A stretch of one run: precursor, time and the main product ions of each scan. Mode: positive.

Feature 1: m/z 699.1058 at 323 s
strong (>30%): 133.0856 177.1120 699.1042
medium (5-30%): 102.0653 124.0798 155.0980 221.1397 693.4330 693.7606 694.1063

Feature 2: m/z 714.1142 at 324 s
strong (>30%): 133.0860 714.1149
medium (5-30%): 102.0671 124.0806 155.0968 177.1132 221.1402 708.1064 708.4382 708.7784

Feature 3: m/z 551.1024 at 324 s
strong (>30%): 102.0668 124.0800 133.0859 177.1119 221.1387
medium (5-30%): 155.0974 243.1497 265.1652 542.3365 546.8458

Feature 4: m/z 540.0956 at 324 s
strong (>30%): 102.0676 124.0797 133.0859 177.1120 221.1379 243.1511 535.5867
medium (5-30%): 199.1251 265.1639 535.8414

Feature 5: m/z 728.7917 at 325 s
strong (>30%): 124.0804 133.0860 728.7914
medium (5-30%): 102.0667 146.0912 155.0986 177.1110 221.1378 722.7802 723.1123

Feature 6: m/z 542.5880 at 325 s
strong (>30%): 102.0681 133.0864 155.0979 177.1118 199.1249 221.1376 243.1508
medium (5-30%): 124.0797 146.0941 265.1629

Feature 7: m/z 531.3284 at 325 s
strong (>30%): 133.0850 155.0987 177.1116 199.1245 221.1386 243.1501
medium (5-30%): 124.0795 256.1640 265.1651 305.8650

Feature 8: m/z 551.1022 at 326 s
strong (>30%): 124.0808 133.0853 177.1121 221.1364 243.1511 546.5960 546.8467 547.0925
medium (5-30%): 155.0996 199.1230

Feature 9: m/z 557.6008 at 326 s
strong (>30%): 133.0851 177.1114 199.1241 221.1376 265.1610
medium (5-30%): 102.0660 124.0804 146.0938 155.0991 243.1513

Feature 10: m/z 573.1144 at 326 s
strong (>30%): 102.0669 124.0800 133.0858 177.1114 221.1381 265.1644 564.6024 568.6052 568.8600 569.1083

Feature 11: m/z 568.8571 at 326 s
strong (>30%): 102.0664 124.0797 133.0863 177.1120 199.1240 221.1382 243.1500 265.1651 568.8608
medium (5-30%): 564.3497

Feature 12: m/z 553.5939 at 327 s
strong (>30%): 102.0669 133.0853 155.0976 177.1126 199.1249 221.1375 243.1506
medium (5-30%): 124.0794 265.1631 300.1917

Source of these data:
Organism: Homo sapiens
Acquired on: maXis
Study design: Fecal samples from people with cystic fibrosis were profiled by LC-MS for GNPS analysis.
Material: feces
Clinical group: cystic fibrosis
Data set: CF Fecal study
Keywords: cystic fibrosis, fecal
